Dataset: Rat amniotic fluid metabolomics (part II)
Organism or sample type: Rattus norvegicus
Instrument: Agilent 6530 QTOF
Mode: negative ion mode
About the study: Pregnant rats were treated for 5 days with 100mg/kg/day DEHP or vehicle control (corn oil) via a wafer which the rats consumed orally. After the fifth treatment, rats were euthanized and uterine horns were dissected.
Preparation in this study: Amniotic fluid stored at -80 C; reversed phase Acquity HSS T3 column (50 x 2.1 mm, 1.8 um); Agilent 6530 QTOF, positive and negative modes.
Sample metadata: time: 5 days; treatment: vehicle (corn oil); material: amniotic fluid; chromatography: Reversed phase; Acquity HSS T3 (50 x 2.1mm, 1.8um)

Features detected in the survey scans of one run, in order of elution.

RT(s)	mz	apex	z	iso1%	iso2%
93	159.029	1.6e3	-	-	-
93	350.071	1.4e3	-	-	-
93	207.047	1.4e3	-	-	-
93	360.100	9.8e2	-	-	-
93	333.051	1.8e3	-	-	-
93	328.033	1.6e3	-	-	-
93	205.085	1.3e3	-	-	-
93	59.014	9.4e2	-	-	-
93	257.075	9.1e2	-	-	-
93	403.169	8.8e2	-	-	-
94	149.043	3.2e3	-	-	-
94	165.037	2.0e3	-	-	-
94	358.161	1.4e3	-	-	-
94	214.074	1.2e3	-	-	-
94	313.097	1.1e3	-	-	-
94	283.264	1.0e3	-	-	-
94	139.016	9.9e2	-	-	-
94	412.064	9.4e2	-	-	-
94	231.044	9.1e2	-	-	-
94	183.041	8.1e2	-	-	-
94	273.073	2.7e3	-	-	-
94	291.039	1.1e3	-	-	-
94	244.972	1.1e3	-	-	-
94	386.072	1.0e3	-	-	-
95	232.998	2.6e3	-	-	-
95	180.050	1.4e3	-	-	-
95	297.055	1.1e3	-	-	-
95	284.959	9.4e2	-	-	-
95	228.983	9.8e2	-	-	-
95	242.099	9.1e2	-	-	-
96	239.015	1.4e3	-	-	-
96	317.098	1.1e3	-	-	-
97	957.970	1.2e3	-	-	-
98	197.045	2.3e3	-	-	-
98	199.068	1.2e3	-	-	-
98	238.888	1.4e3	-	-	-
98	190.069	1.1e3	-	-	-
98	248.898	1.0e3	-	-	-
99	128.053	2.8e3	-	-	-
99	248.964	1.4e3	-	-	-
99	205.839	1.2e3	-	-	-
100	207.836	1.2e3	-	-	-
100	142.050	2.0e3	-	-	-
100	203.055	1.4e3	-	-	-
100	254.918	8.5e2	-	-	-
101	201.039	1.1e3	-	-	-
101	257.818	9.1e2	-	-	-
102	305.066	1.0e3	-	-	-
102	195.050	9.3e2	-	-	-
102	180.910	8.5e2	-	-	-
102	238.886	1.2e3	-	-	-
102	255.822	8.8e2	-	-	-
103	190.927	9.4e2	-	-	-
103	234.098	8.4e2	-	-	-
104	356.121	3.4e3	-	-	-
104	284.958	9.3e2	-	-	-
104	201.042	8.9e2	-	-	-
104	219.077	2.0e3	-	-	-
104	283.103	1.7e3	-	-	-
105	412.146	1.8e3	-	-	-
105	221.069	1.1e3	-	-	-
105	229.068	2.8e3	-	-	-
105	87.009	1.6e3	-	-	-
105	221.072	1.2e3	-	-	-
105	271.080	1.0e3	-	-	-
105	300.986	9.2e2	-	-	-
106	232.997	2.1e3	-	-	-
106	213.038	1.6e3	-	-	-
106	254.920	8.8e2	-	-	-
107	203.005	2.0e3	-	-	-
107	218.985	1.2e3	-	-	-
107	127.040	1.0e3	-	-	-
107	146.054	8.9e2	-	-	-
107	282.084	8.6e2	-	-	-
107	238.884	8.4e2	-	-	-
107	199.024	1.5e3	-	-	-
109	186.929	2.3e3	-	-	-
109	232.921	1.2e3	-	-	-
109	182.045	1.6e3	-	-	-
109	187.029	1.5e3	-	-	-
109	190.927	1.3e3	-	-	-
109	218.004	1.3e3	-	-	-
109	235.926	8.8e2	-	-	-
110	226.918	2.2e3	-	-	-
110	228.031	2.1e3	-	-	-
110	136.863	9.5e2	-	-	-
110	195.051	8.9e2	-	-	-
110	248.960	1.4e3	-	-	-
110	218.982	1.3e3	-	-	-
110	197.021	1.1e3	-	-	-
110	197.051	8.3e2	-	-	-
111	205.028	8.7e2	-	-	-
113	180.906	9.8e2	-	-	-
114	248.900	1.3e3	-	-	-
114	248.963	1.4e3	-	-	-
114	216.905	1.0e3	-	-	-
114	180.911	9.8e2	-	-	-
114	373.099	8.4e2	-	-	-
115	145.930	9.0e2	-	-	-
115	130.962	8.2e2	-	-	-
115	178.976	1.2e3	-	-	-
115	207.051	1.2e3	-	-	-
116	310.932	1.2e3	-	-	-
116	255.233	8.5e2	-	-	-
116	116.929	1.1e3	-	-	-
117	102.957	1.9e3	-	-	-
117	146.939	9.1e2	-	-	-
119	197.022	1.4e3	-	-	-
120	205.840	8.9e2	-	-	-
120	277.087	2.5e3	1	17	-
120	142.050	9.8e2	-	-	-
120	283.263	8.2e2	-	-	-
122	199.026	1.6e3	-	-	-
122	232.923	1.2e3	-	-	-
122	180.908	1.1e3	-	-	-
123	127.040	9.7e2	-	-	-
123	310.936	1.0e3	-	-	-
123	331.065	8.2e2	-	-	-
124	203.007	1.7e3	-	-	-
124	87.009	1.6e3	-	-	-
124	213.036	1.1e3	-	-	-
124	331.061	1.0e3	-	-	-
125	165.038	8.3e2	-	-	-
126	177.023	3.4e3	-	-	-
126	234.985	2.1e3	-	-	-
127	141.016	2.4e3	-	-	-
128	267.095	1.5e3	-	-	-
128	178.979	1.1e3	-	-	-
128	184.031	8.2e2	-	-	-
129	190.050	2.0e3	-	-	-
129	275.064	1.9e3	-	-	-
129	373.125	1.1e3	-	-	-
129	295.101	1.9e3	-	-	-
129	209.064	1.5e3	-	-	-
129	207.931	9.6e2	-	-	-
130	293.054	1.3e3	-	-	-
130	246.116	1.0e3	-	-	-
130	216.087	2.4e3	-	-	-
130	190.929	1.2e3	-	-	-
130	243.135	8.9e2	-	-	-
130	240.914	8.9e2	-	-	-
131	217.031	1.9e3	-	-	-
131	251.015	1.8e3	-	-	-
131	312.985	1.4e3	-	-	-
131	71.051	1.2e3	-	-	-
131	178.973	8.2e2	-	-	-
131	227.053	3.1e3	-	-	-
131	133.050	1.1e3	-	-	-
131	283.264	8.9e2	-	-	-
132	337.069	9.3e2	-	-	-
133	244.998	2.8e3	-	-	-
133	204.087	1.2e3	-	-	-
133	366.139	1.6e3	-	-	-
134	401.113	8.4e2	-	-	-
134	433.122	1.2e3	-	-	-
134	463.102	8.3e2	-	-	-
136	232.927	1.0e3	-	-	-
136	208.968	8.1e2	-	-	-
137	166.927	1.1e3	-	-	-
137	225.061	1.0e3	-	-	-
139	180.972	2.3e3	-	-	-
139	232.920	1.3e3	-	-	-
139	166.929	1.0e3	-	-	-
139	218.981	1.0e3	-	-	-
140	248.963	1.7e3	-	-	-
140	242.943	3.3e3	-	-	-
140	277.085	2.3e3	-	-	-
140	178.976	1.2e3	-	-	-
141	146.939	9.2e2	-	-	-
141	207.930	1.0e3	-	-	-
142	225.058	1.0e3	-	-	-
143	275.055	2.8e3	-	-	-
143	207.048	1.0e3	-	-	-
143	276.084	1.9e3	-	-	-
143	310.003	1.3e3	-	-	-
144	289.944	2.9e3	-	-	-
144	404.155	9.4e2	-	-	-
144	239.078	9.3e2	-	-	-
144	147.012	2.5e3	-	-	-
144	301.055	2.2e3	-	-	-
144	186.041	2.0e3	-	-	-
144	99.009	1.2e3	-	-	-
144	317.064	1.0e3	-	-	-
145	144.066	9.3e2	-	-	-
145	154.918	8.5e2	-	-	-
145	473.069	8.2e2	-	-	-
145	351.999	1.8e3	-	-	-
145	291.941	1.8e3	-	-	-
145	472.074	1.2e3	-	-	-
145	209.066	8.7e2	-	-	-
145	477.077	8.2e2	-	-	-
146	286.001	1.1e3	-	-	-
146	218.102	8.5e2	-	-	-
146	267.098	1.2e3	-	-	-
146	293.053	1.2e3	-	-	-
146	292.015	1.0e3	-	-	-
147	191.014	3.1e3	-	-	-
147	403.075	1.9e3	-	-	-
147	87.045	1.7e3	-	-	-
147	606.179	1.3e3	-	-	-
147	345.991	1.3e3	-	-	-
147	474.070	1.0e3	1	29	-
147	246.112	1.0e3	-	-	-
147	549.077	1.0e3	-	-	-
147	481.090	3.4e3	1	19	-
147	470.080	1.4e3	-	-	-
147	225.052	1.0e3	-	-	-
147	202.046	8.8e2	-	-	-
148	538.194	3.0e3	1	37	-
148	429.074	2.7e3	1	28	13
148	290.016	2.6e3	-	-	-
148	329.149	2.2e3	1	24	-
148	428.068	1.4e3	-	-	-
148	668.150	1.1e3	1	36	-
148	787.224	9.7e2	1	49	-
148	548.148	3.4e3	-	-	-
148	547.141	3.1e3	-	-	-
148	532.177	2.9e3	1	41	-
148	200.048	2.7e3	-	-	-
148	600.165	2.6e3	1	31	-
148	471.072	2.3e3	-	-	-
148	487.101	2.2e3	-	-	-
148	710.225	1.8e3	1	54	-
148	418.040	1.6e3	-	-	-
148	299.973	1.3e3	-	-	-
148	217.033	1.2e3	-	-	-
148	590.141	1.2e3	1	54	48
148	165.190	1.1e3	-	-	-
148	218.994	9.6e2	-	-	-
148	471.164	8.4e2	-	-	-
148	195.052	8.4e2	-	-	-
148	473.062	8.4e2	-	-	-
148	589.152	8.2e2	-	-	-
149	129.019	2.4e3	-	-	-
149	409.091	1.8e3	1	27	-
149	135.030	1.6e3	-	-	-
149	223.034	1.5e3	-	-	-
149	345.995	1.3e3	-	-	-
149	719.237	1.2e3	-	-	-
149	145.055	8.9e2	-	-	-
149	482.090	8.5e2	-	-	-
149	352.998	8.1e2	-	-	-
149	332.078	2.5e3	1	20	42
149	461.179	1.9e3	1	26	-
149	235.073	1.6e3	-	-	-
149	237.066	1.5e3	-	-	-
149	368.033	1.2e3	-	-	-
149	59.015	9.0e2	-	-	-
149	308.997	8.4e2	-	-	-
149	304.113	8.3e2	-	-	-
150	296.100	3.4e3	-	-	-
150	206.997	1.3e3	-	-	-
150	310.002	1.2e3	-	-	-
150	362.017	2.6e3	1	17	-
150	185.041	1.2e3	-	-	-
151	255.233	8.6e2	-	-	-
151	317.069	1.1e3	-	-	-
151	197.021	1.1e3	-	-	-
151	225.061	8.6e2	-	-	-
152	178.977	1.4e3	-	-	-
152	217.030	1.1e3	-	-	-
152	146.981	2.1e3	-	-	-
153	145.053	9.1e2	-	-	-
153	157.011	2.5e3	-	-	-
154	235.925	9.3e2	-	-	-
155	232.918	1.4e3	-	-	-
155	226.918	1.2e3	-	-	-
157	207.836	1.2e3	-	-	-
157	166.927	1.2e3	-	-	-
158	205.839	1.1e3	-	-	-
158	190.927	1.6e3	-	-	-
158	104.954	1.0e3	-	-	-
159	226.917	1.1e3	-	-	-
160	248.961	1.7e3	-	-	-
160	310.931	1.5e3	-	-	-
160	189.989	8.4e2	-	-	-
160	188.058	9.3e2	-	-	-
161	191.021	2.1e3	-	-	-
161	179.055	1.4e3	-	-	-
162	225.086	2.3e3	-	-	-
162	232.917	1.3e3	-	-	-
162	226.918	1.2e3	-	-	-
162	217.030	9.1e2	-	-	-
162	209.065	8.9e2	-	-	-
163	218.982	8.9e2	-	-	-
163	136.862	1.0e3	-	-	-
164	241.083	1.9e3	-	-	-
164	304.914	1.2e3	-	-	-
164	207.930	1.1e3	-	-	-
164	146.939	9.1e2	-	-	-
164	256.954	8.8e2	-	-	-
164	283.263	8.2e2	-	-	-
164	145.931	8.2e2	-	-	-
165	452.288	8.3e2	-	-	-
165	161.075	1.1e3	-	-	-
166	217.034	9.1e2	-	-	-
166	131.035	1.2e3	-	-	-
166	87.045	9.4e2	-	-	-
166	199.026	9.1e2	-	-	-
168	301.055	1.7e3	-	-	-
168	203.055	1.1e3	-	-	-
168	166.925	1.4e3	-	-	-
169	165.034	1.9e3	-	-	-
169	218.978	1.0e3	-	-	-
169	146.982	1.8e3	-	-	-
169	178.976	1.4e3	-	-	-
170	217.031	1.0e3	-	-	-
170	215.033	2.6e3	-	-	-
171	304.915	1.1e3	-	-	-
171	102.957	2.3e3	-	-	-
171	180.973	2.3e3	-	-	-
171	197.023	1.6e3	-	-	-
172	73.030	9.2e2	-	-	-
172	207.051	1.2e3	-	-	-
173	232.920	1.3e3	-	-	-
173	247.013	1.2e3	-	-	-
173	187.110	8.9e2	-	-	-
174	161.077	1.1e3	-	-	-
174	207.931	1.1e3	-	-	-
174	130.964	8.8e2	-	-	-
175	248.962	1.6e3	-	-	-
175	199.024	9.4e2	-	-	-
175	179.055	1.3e3	-	-	-
176	218.979	1.0e3	-	-	-
176	209.063	9.3e2	-	-	-
177	191.021	1.5e3	-	-	-
178	240.981	1.3e3	-	-	-
179	230.952	1.1e3	-	-	-
180	414.084	3.2e3	1	23	-
180	358.149	1.6e3	-	-	-
180	87.045	9.5e2	-	-	-
180	416.053	2.0e3	-	-	-
181	191.019	1.7e3	-	-	-
181	239.995	9.2e2	-	-	-
181	437.396	8.4e2	-	-	-
183	225.086	3.1e3	-	-	-
183	89.027	1.3e3	-	-	-
183	330.116	3.6e3	-	-	-
183	239.998	9.9e2	-	-	-
183	217.023	8.1e2	-	-	-
184	153.022	9.0e2	-	-	-
185	255.232	1.1e3	-	-	-
186	308.085	1.2e3	-	-	-
187	340.036	1.0e3	-	-	-
187	308.001	9.5e2	-	-	-
187	254.219	1.0e3	-	-	-
187	360.033	8.2e2	-	-	-
188	302.057	2.8e3	-	-	-
188	272.021	8.4e2	-	-	-
189	416.049	2.6e3	-	-	-
189	254.223	1.1e3	-	-	-
189	370.044	1.1e3	-	-	-
189	344.972	1.1e3	-	-	-
190	412.037	8.2e2	-	-	-
191	221.111	1.3e3	-	-	-
191	595.161	1.1e3	-	-	-
191	585.139	8.8e2	-	-	-
191	344.047	2.8e3	-	-	-
193	277.066	2.3e3	-	-	-
193	406.022	1.1e3	-	-	-
193	360.029	8.3e2	-	-	-
195	529.111	1.4e3	-	-	-
195	346.039	1.2e3	-	-	-
195	346.104	8.8e2	-	-	-
195	526.106	8.3e2	-	-	-
195	318.033	1.7e3	-	-	-
195	752.230	1.4e3	1	39	50
195	528.103	1.1e3	-	-	-
195	768.265	1.0e3	1	32	-
195	557.156	8.3e2	-	-	-
196	935.364	3.4e3	1	38	17
196	146.082	2.9e3	-	-	-
196	490.125	2.3e3	-	-	-
196	579.137	2.2e3	1	26	-
196	589.153	2.1e3	1	29	-
196	511.139	2.0e3	-	-	-
196	710.244	1.8e3	1	44	-
196	332.096	1.8e3	-	-	-
196	342.970	1.7e3	-	-	-
196	306.991	1.4e3	-	-	-
196	344.971	1.4e3	-	-	-
196	941.383	1.4e3	1	42	-
196	491.133	1.4e3	-	-	-
196	762.258	1.4e3	1	46	-
196	595.166	1.3e3	1	33	-
196	993.325	1.0e3	-	-	-
196	378.944	8.3e2	-	-	-
196	345.974	2.5e3	-	-	-
196	758.246	1.7e3	1	32	50
196	453.096	1.4e3	-	-	-
196	481.178	1.3e3	-	-	-
196	340.031	9.9e2	-	-	-
196	513.133	9.2e2	-	-	-
196	380.942	8.4e2	-	-	-
196	272.021	8.2e2	-	-	-
196	255.230	8.1e2	-	-	-
197	484.035	8.2e2	-	-	-
197	422.065	1.6e3	-	-	-
198	283.265	8.2e2	-	-	-
198	358.149	3.2e3	1	22	-
